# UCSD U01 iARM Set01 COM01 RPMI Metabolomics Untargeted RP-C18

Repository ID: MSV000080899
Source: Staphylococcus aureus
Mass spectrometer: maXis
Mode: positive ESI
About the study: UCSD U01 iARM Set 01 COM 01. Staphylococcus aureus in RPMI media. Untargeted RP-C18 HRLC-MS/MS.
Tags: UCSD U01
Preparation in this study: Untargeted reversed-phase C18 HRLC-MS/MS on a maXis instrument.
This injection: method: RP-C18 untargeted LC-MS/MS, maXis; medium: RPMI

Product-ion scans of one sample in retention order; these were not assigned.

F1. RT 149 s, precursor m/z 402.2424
70.074(3),72.088(23),86.104(46),87.063(6),116.042(3),129.109(58),130.056(3),130.111(5),133.068(100),134.069(6),143.125(21),155.091(3),157.105(19),171.120(52),172.123(6),187.115(5),215.110(10),225.165(3),232.137(14),270.188(7),272.131(4),289.158(8)

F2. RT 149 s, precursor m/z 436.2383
70.073(15),84.051(4),86.104(6),110.078(18),116.077(4),130.056(14),136.084(5),147.084(46),153.109(6),155.098(6),169.140(15),173.135(10),181.105(8),197.134(9),203.108(6),227.109(18),244.136(100),245.102(7),245.141(11),266.132(11),305.148(4),323.154(5)

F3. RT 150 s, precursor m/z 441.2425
70.073(15),84.051(2),86.104(7),116.077(10),130.056(13),147.083(49),169.141(43),170.144(5),173.136(26),197.135(22),198.136(3),201.131(4),227.110(36),228.113(4),229.125(3),230.122(3),244.136(100),245.138(6),326.179(10),327.181(2),441.243(2)

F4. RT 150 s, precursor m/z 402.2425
72.089(25),84.088(3),86.104(43),87.063(5),87.107(3),110.079(3),116.042(3),129.109(54),130.112(4),133.068(100),134.071(5),143.125(20),157.104(19),171.120(52),172.123(5),187.117(3),215.110(8),225.166(2),232.136(13),270.188(5),272.132(3),289.159(8)

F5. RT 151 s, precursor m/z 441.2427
70.073(21),86.104(6),116.078(22),130.057(14),147.084(50),169.141(96),170.143(11),173.136(29),181.104(4),197.136(43),198.138(7),201.130(9),209.099(3),227.110(67),228.113(9),229.125(7),230.122(4),244.137(100),245.134(7),326.179(24),327.181(5),441.244(5)

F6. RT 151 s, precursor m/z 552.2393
70.073(6),110.078(3),136.083(79),137.086(9),159.084(11),185.099(3),187.079(8),203.110(100),204.113(11),213.094(2),227.121(4),233.137(2),261.131(2),350.142(2),366.175(6)

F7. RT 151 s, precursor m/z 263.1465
70.073(93),84.052(35),84.089(29),86.104(100),98.069(9),104.060(9),110.078(17),111.063(5),120.087(25),129.109(21),130.059(8),130.094(33),133.038(10),147.120(50),150.065(9),157.141(46),167.089(24),195.084(17),198.118(6),226.162(9),244.173(64),245.178(6)

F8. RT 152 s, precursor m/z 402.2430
72.089(23),86.104(38),87.063(6),87.107(3),116.042(4),129.109(52),130.112(3),133.068(100),134.070(6),143.125(19),157.104(18),171.120(49),172.124(5),215.110(8),225.167(2),232.137(14),270.189(4),272.132(2),289.158(5)

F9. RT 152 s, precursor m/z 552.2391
70.073(6),110.078(3),136.083(79),137.086(8),159.084(11),185.099(2),187.079(8),203.110(100),204.113(11),227.121(3),350.144(2),366.174(5)

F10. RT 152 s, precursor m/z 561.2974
72.089(12),86.104(9),169.104(13),186.131(15),197.099(20),197.136(10),214.126(100),215.145(22),216.105(17),219.141(10),226.090(9),243.141(10),244.100(50),245.087(9),298.147(10),315.175(8),326.143(23),343.169(94),344.170(19),357.185(14),411.232(13),456.255(11)

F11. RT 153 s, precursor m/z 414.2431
70.073(17),72.089(2),84.052(3),86.104(12),116.077(6),129.110(5),130.057(19),143.125(20),147.084(60),148.086(4),169.140(3),171.120(3),171.157(2),183.156(6),197.135(2),211.152(3),213.131(20),214.133(5),227.111(14),244.136(100),245.139(16),316.195(3)

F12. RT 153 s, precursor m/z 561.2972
72.089(12),86.104(9),169.104(15),186.131(16),197.099(21),197.136(10),214.126(100),215.144(24),216.106(18),219.141(10),226.090(10),243.141(9),244.100(47),245.088(10),298.148(10),315.174(8),326.143(24),343.169(89),344.170(18),357.185(14),411.232(12),456.255(10)

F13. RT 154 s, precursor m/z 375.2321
70.073(20),72.089(29),84.052(14),84.089(10),86.104(77),102.062(25),110.078(9),116.078(30),129.109(100),130.056(8),132.109(8),136.083(83),143.126(23),157.105(40),171.121(49),182.052(10),199.188(10),205.126(17),217.089(26),233.137(37),235.152(7),244.137(9)

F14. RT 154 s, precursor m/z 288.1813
70.074(25),72.089(14),84.053(8),84.088(94),86.104(84),88.046(11),101.079(21),110.078(26),116.076(11),120.088(11),128.115(26),129.110(48),130.093(58),136.083(13),139.094(64),147.120(47),155.126(10),157.105(27),173.136(100),181.103(9),199.115(40),262.147(34)

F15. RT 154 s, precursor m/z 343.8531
70.073(29),72.089(8),84.052(7),84.088(32),86.104(19),102.062(10),110.078(100),111.083(8),120.088(16),129.110(35),130.093(17),147.120(22),155.100(6),173.136(7),183.121(9),217.141(8),229.127(7),240.138(10),244.173(30),266.169(11),288.160(7),341.190(9)

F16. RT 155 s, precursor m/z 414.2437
70.073(17),86.104(10),115.094(2),116.078(2),130.057(22),143.125(21),147.084(66),148.086(4),183.157(3),213.131(7),227.110(15),228.114(2),244.137(100),245.140(13)

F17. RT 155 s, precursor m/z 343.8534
70.073(27),72.089(6),84.052(9),84.089(32),86.104(17),102.063(8),110.079(100),111.082(9),120.088(16),129.109(29),130.093(16),147.120(22),155.101(7),183.120(13),201.130(8),217.139(7),229.126(8),240.136(8),244.173(27),262.148(6),266.169(9),341.190(8)

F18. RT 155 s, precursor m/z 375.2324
70.073(32),72.089(9),84.052(16),84.089(8),86.104(36),102.062(25),110.078(7),116.078(32),120.088(9),129.110(40),132.109(7),136.083(100),143.125(7),157.105(9),171.120(13),182.051(7),197.136(7),217.089(22),233.137(56),234.139(7),261.131(6),279.142(11)

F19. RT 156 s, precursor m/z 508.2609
86.104(10),110.079(100),111.081(7),138.074(4),156.084(6),166.068(6),181.115(4),207.157(6),209.111(10),223.163(5),227.121(58),228.124(7),234.134(3),251.158(4),254.158(3),391.217(34),392.221(9),419.213(22),420.215(6),437.224(5),490.249(4),508.261(62)

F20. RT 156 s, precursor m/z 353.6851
84.089(28),86.104(31),102.062(12),104.060(31),110.078(9),127.094(100),128.096(8),129.110(40),130.094(56),147.120(69),155.090(11),175.097(34),181.068(15),188.081(21),199.079(19),201.131(31),217.089(20),227.073(14),233.103(25),245.085(27),260.205(32),261.099(13)

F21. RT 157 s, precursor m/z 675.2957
70.073(5),157.105(9),185.100(18),199.079(3),217.090(7),227.074(6),235.100(20),236.104(2),245.085(24),246.088(3),298.148(2),314.143(5),332.154(100),333.157(18),334.159(2),344.154(5),431.223(4),675.296(3)

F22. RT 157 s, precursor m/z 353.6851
82.073(8),84.089(26),86.104(27),102.062(11),104.060(35),127.094(100),128.097(7),129.110(30),130.093(52),147.120(60),155.089(10),175.098(32),181.068(15),188.082(16),199.079(17),201.131(26),217.090(17),227.074(13),233.103(23),245.085(22),260.205(28),261.099(12)

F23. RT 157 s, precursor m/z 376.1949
70.074(27),72.090(3),84.052(3),84.089(3),86.104(9),91.062(2),102.063(4),110.078(5),116.078(34),117.081(3),119.056(3),129.110(10),136.083(100),137.087(9),164.079(2),217.090(4),233.136(71),234.140(10),235.151(6),261.132(8),279.143(16),280.145(2)

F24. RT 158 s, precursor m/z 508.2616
86.104(11),110.079(100),111.082(7),138.074(4),156.085(5),166.069(5),181.116(4),207.157(7),209.111(10),223.163(4),227.122(60),228.125(8),251.159(3),254.158(3),373.208(3),391.218(35),392.222(9),419.213(21),420.217(5),437.223(5),490.251(3),508.262(61)

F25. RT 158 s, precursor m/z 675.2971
70.073(6),148.068(2),157.105(10),185.100(20),199.079(4),217.090(8),227.075(6),235.101(22),236.104(3),244.138(5),245.085(25),246.088(3),298.148(2),314.144(5),322.124(3),332.155(100),333.158(17),334.160(2),344.155(5),431.224(4),435.209(2),675.297(3)

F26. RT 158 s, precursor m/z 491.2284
70.073(9),101.031(5),136.047(4),153.074(3),154.058(7),164.042(5),171.084(25),176.046(4),181.069(4),182.053(67),183.056(8),183.157(9),199.080(6),221.068(4),229.163(100),230.166(16),244.138(3),246.052(9),263.078(13),409.218(2),410.203(2),427.229(6)

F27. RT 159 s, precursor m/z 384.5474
70.074(29),84.052(17),101.079(19),110.079(100),155.101(53),164.115(15),181.105(7),183.158(11),207.133(18),207.157(37),217.127(20),229.163(7),235.127(25),237.134(17),249.107(21),259.144(31),266.133(67),267.136(10),314.661(45),315.162(16),345.177(7),363.187(32)

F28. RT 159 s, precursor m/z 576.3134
70.073(8),101.079(8),110.079(19),155.101(18),183.157(7),217.127(73),218.130(9),235.127(28),244.101(11),249.106(9),259.144(11),266.134(38),314.180(100),314.661(41),315.177(20),363.188(38),364.191(7),405.734(8),419.731(14),420.232(8),500.248(15),573.327(12)

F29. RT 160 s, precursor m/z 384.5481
70.074(30),84.053(19),101.079(19),110.079(100),155.101(51),164.115(9),181.105(7),183.158(10),207.133(17),207.158(21),217.127(18),235.128(24),237.135(16),249.107(21),259.145(30),266.134(66),267.137(10),300.156(7),314.662(41),315.163(15),345.178(8),363.189(28)

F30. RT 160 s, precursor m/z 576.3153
70.073(9),101.079(8),110.079(21),155.101(19),183.158(7),217.127(74),218.130(9),235.128(30),249.108(9),259.145(12),266.134(39),314.181(100),314.662(41),315.178(21),363.188(40),364.191(8),391.183(7),405.734(8),419.732(13),428.225(7),500.249(16),573.327(13)

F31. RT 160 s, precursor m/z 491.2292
70.074(9),101.031(6),136.047(5),153.074(3),154.058(6),157.069(2),164.043(5),171.085(24),176.046(4),181.069(4),182.053(72),183.056(8),183.158(8),199.080(6),221.068(4),229.164(100),230.167(16),246.052(10),263.079(13),409.219(2),410.205(3),427.230(6)

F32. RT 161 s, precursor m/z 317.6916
70.074(30),84.053(12),84.089(31),86.104(13),91.062(18),119.057(20),120.088(10),129.110(86),130.058(20),136.084(100),137.087(8),147.052(9),147.085(19),147.121(8),173.137(13),210.168(9),227.115(21),244.138(25),244.175(10),256.174(9),292.176(8),300.181(23)

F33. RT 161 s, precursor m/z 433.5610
70.074(64),84.053(31),101.079(44),110.079(100),155.101(26),183.158(30),207.132(27),217.127(83),221.112(77),235.128(36),266.134(43),278.153(38),285.111(79),310.152(83),324.151(27),332.664(46),349.172(46),363.189(39),374.184(31),388.180(100),388.682(45),413.171(74)

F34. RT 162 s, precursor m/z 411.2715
70.074(11),72.089(6),116.078(18),129.110(5),171.158(11),183.158(2),199.153(2),213.132(100),214.135(13)

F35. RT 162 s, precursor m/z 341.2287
70.073(29),84.089(16),86.104(8),98.068(5),110.079(20),120.089(14),126.062(5),129.111(34),130.057(4),130.094(20),136.084(9),147.121(45),148.125(4),156.085(5),195.121(4),209.135(5),226.165(15),227.150(4),235.092(17),244.175(100),245.177(7),341.229(25)

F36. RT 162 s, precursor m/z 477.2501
70.074(9),74.068(4),113.079(3),124.047(6),150.063(35),151.071(42),152.074(4),157.106(35),158.108(3),167.090(4),168.074(22),183.158(4),185.101(6),188.046(3),214.062(30),215.065(3),229.164(100),230.167(15),249.100(21),312.202(4),369.223(3),413.251(4)

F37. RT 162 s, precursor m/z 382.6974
70.074(45),84.052(24),102.063(17),110.079(69),120.089(16),129.110(20),130.095(19),147.121(39),155.101(29),167.090(49),178.059(21),183.157(18),185.101(18),195.085(40),196.070(36),217.141(38),244.175(100),249.107(16),264.144(16),266.134(37),314.662(21),363.188(16)

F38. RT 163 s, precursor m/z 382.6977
70.074(36),84.053(22),84.089(15),102.063(18),110.079(39),120.089(17),129.110(22),130.094(20),147.121(39),155.101(16),167.090(52),178.059(24),183.158(15),185.101(18),195.085(44),196.069(35),217.142(37),226.164(15),244.175(100),245.178(15),264.144(16),266.134(18)

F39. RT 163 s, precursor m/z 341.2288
70.074(47),84.053(9),84.089(38),86.104(36),98.068(8),110.079(39),120.089(29),129.111(62),130.094(25),136.084(33),139.095(9),147.122(52),155.098(11),156.086(14),169.143(13),180.087(12),185.102(8),215.146(8),226.164(20),244.175(100),245.179(12),341.227(21)

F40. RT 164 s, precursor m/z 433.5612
70.074(58),84.053(29),86.105(32),101.079(38),110.079(100),129.110(29),183.159(28),217.128(65),221.112(54),235.129(26),266.135(33),278.154(25),285.112(59),310.152(55),324.151(23),332.664(33),349.172(34),363.189(31),374.183(25),388.181(68),388.682(36),413.171(51)

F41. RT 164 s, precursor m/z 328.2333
69.079(2),70.073(14),72.089(29),84.053(3),84.089(5),86.105(100),87.108(5),104.061(3),110.079(6),116.079(94),117.081(5),129.110(8),130.094(3),147.121(4),157.143(2),175.099(2),185.174(98),186.177(7),213.169(9),226.164(3),229.164(9),244.175(10)

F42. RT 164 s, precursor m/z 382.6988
70.074(28),84.053(17),84.089(14),102.063(17),115.048(11),120.089(15),129.111(20),130.095(20),147.122(41),167.090(51),178.059(23),181.106(11),185.101(17),195.086(42),196.070(36),213.096(14),217.143(37),226.165(14),244.176(100),245.139(10),245.179(15),264.145(19)

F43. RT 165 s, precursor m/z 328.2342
70.074(14),72.090(29),86.105(95),87.108(6),110.079(4),114.100(2),116.079(100),117.082(5),129.111(4),185.174(95),186.178(6),213.169(9),229.165(9),244.176(3)

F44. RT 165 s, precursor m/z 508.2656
86.105(10),110.080(100),111.082(7),138.075(3),156.086(6),166.070(4),181.117(4),209.113(11),223.165(3),227.124(64),228.126(8),251.160(2),254.161(4),373.210(3),391.222(38),392.224(10),419.217(23),420.220(6),437.227(6),490.256(4),508.266(71)

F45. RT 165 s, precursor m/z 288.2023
69.079(4),70.074(4),72.090(7),84.089(4),86.105(100),87.108(5),110.080(3),116.078(3),118.094(23),129.111(33),130.074(10),139.095(4),143.127(12),146.068(3),157.106(4),159.101(5),170.068(4),171.121(5),175.117(21),188.080(4),236.148(2)

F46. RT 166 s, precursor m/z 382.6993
70.074(31),84.053(17),84.089(14),102.063(18),115.047(11),120.089(18),129.111(21),130.095(19),147.122(41),167.091(54),178.059(24),181.106(11),183.159(13),185.102(19),195.086(44),196.070(39),213.097(13),217.144(40),226.165(15),244.176(100),245.179(14),264.145(19)

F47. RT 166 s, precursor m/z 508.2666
86.105(9),110.080(100),111.082(7),138.075(4),156.086(5),166.070(4),181.118(4),209.113(10),223.166(3),227.124(58),228.127(8),254.160(4),373.211(3),391.222(34),392.225(9),419.218(21),420.220(6),437.227(6),490.255(4),508.267(57)

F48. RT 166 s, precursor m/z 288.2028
69.079(5),70.075(2),72.089(9),86.105(100),87.108(4),116.079(3),118.095(26),129.111(33),130.073(4),130.115(2),143.127(10),157.106(4),171.123(5),175.117(22)

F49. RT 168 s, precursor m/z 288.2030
69.079(5),72.090(9),86.105(100),87.108(5),118.095(26),129.111(32),143.127(7),157.106(4),171.122(5),175.117(20)

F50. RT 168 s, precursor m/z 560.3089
70.074(6),86.105(6),140.079(3),168.074(2),185.101(3),191.091(2),199.118(4),203.112(36),204.115(4),217.128(100),218.131(12),231.108(52),232.111(7),330.214(5),344.194(4),356.140(6)

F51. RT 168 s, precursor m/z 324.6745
70.074(88),72.089(23),84.089(52),86.105(77),110.079(32),116.079(100),129.111(85),130.074(64),132.089(22),136.085(80),138.063(42),139.095(31),146.069(38),155.091(28),159.101(57),170.068(18),183.159(75),185.175(36),188.081(79),212.150(21),236.150(23),302.161(65)

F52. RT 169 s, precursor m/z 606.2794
70.074(8),136.085(8),147.085(17),169.143(15),185.101(8),197.138(23),203.112(49),215.149(21),217.092(27),217.130(8),231.108(31),243.144(16),244.140(100),245.088(41),245.142(12),314.183(8),346.137(33),376.185(7),407.206(9),475.182(11),603.330(22),604.334(12)

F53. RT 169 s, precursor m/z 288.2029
69.079(6),72.089(10),86.105(100),87.108(5),118.095(22),129.111(31),130.114(2),143.127(7),157.107(3),171.122(4),175.117(16),215.148(2)

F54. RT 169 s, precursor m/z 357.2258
70.074(18),84.053(40),84.089(33),86.105(29),101.079(9),102.063(16),115.095(42),129.111(100),130.059(27),148.070(37),181.143(15),183.159(21),197.139(12),198.134(32),210.170(17),226.129(74),227.132(8),228.181(17),294.192(11),325.236(9),339.215(8),342.263(11)

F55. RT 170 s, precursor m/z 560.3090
70.074(5),86.105(5),140.079(2),168.075(2),185.101(3),199.117(3),203.112(34),204.115(4),217.128(100),218.131(12),231.108(51),232.111(6),330.214(5),344.194(4),356.140(2)

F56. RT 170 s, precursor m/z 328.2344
70.074(24),72.090(26),84.053(5),84.090(9),86.105(98),87.109(4),110.080(9),114.101(3),116.079(100),117.083(6),120.089(6),129.111(17),141.111(4),156.087(4),183.158(22),185.174(86),186.177(6),213.170(8),226.129(5),229.165(12),244.176(3),249.108(4)

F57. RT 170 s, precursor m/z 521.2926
70.074(22),72.090(13),84.089(14),86.105(13),102.063(16),110.080(18),129.111(72),183.158(13),199.117(12),201.133(44),215.149(11),217.128(65),227.119(10),229.128(32),231.107(12),244.140(12),245.123(100),246.127(13),259.103(19),314.183(56),358.174(12),443.228(12)

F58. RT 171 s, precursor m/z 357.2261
70.074(20),84.053(44),84.089(35),86.105(38),101.079(10),102.063(15),115.095(41),129.111(100),130.059(26),148.070(33),181.143(16),183.122(9),183.159(17),197.138(14),198.134(28),210.170(16),226.129(63),227.132(8),228.145(12),228.182(14),294.192(11),342.264(10)

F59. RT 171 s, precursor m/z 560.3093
70.074(6),86.105(5),140.080(3),168.075(2),185.102(3),199.118(3),203.113(35),204.116(4),217.129(100),218.131(12),231.108(51),232.111(6),330.215(6),344.195(4)

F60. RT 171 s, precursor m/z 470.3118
70.074(22),86.105(16),127.096(12),130.059(13),147.086(55),155.091(28),169.143(43),183.159(100),184.162(12),197.138(17),211.154(63),212.157(10),226.166(11),254.161(8),260.171(31),268.176(7),302.183(17),339.252(8),357.226(47),358.230(11),359.205(7),470.312(21)

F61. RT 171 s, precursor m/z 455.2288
70.074(17),84.053(7),86.105(3),102.064(3),110.080(4),129.111(4),167.091(8),169.143(9),181.107(2),183.159(5),195.086(7),209.103(2),211.154(3),213.097(7),215.149(100),216.153(15),241.093(3),292.140(2)

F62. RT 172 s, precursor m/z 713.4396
70.074(10),129.111(16),186.133(10),198.134(13),215.149(63),217.129(18),226.129(81),227.130(9),244.140(25),284.135(34),314.183(19),332.158(24),339.215(29),394.176(10),397.221(17),469.248(12),486.271(100),487.272(24),502.266(46),503.269(11),711.372(9),713.440(84)

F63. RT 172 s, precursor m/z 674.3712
70.074(3),143.127(3),147.086(11),171.122(3),227.113(3),233.139(14),234.142(2),244.140(100),245.143(13),261.135(8),268.177(6),407.207(6),504.262(22),505.265(7),674.372(3)
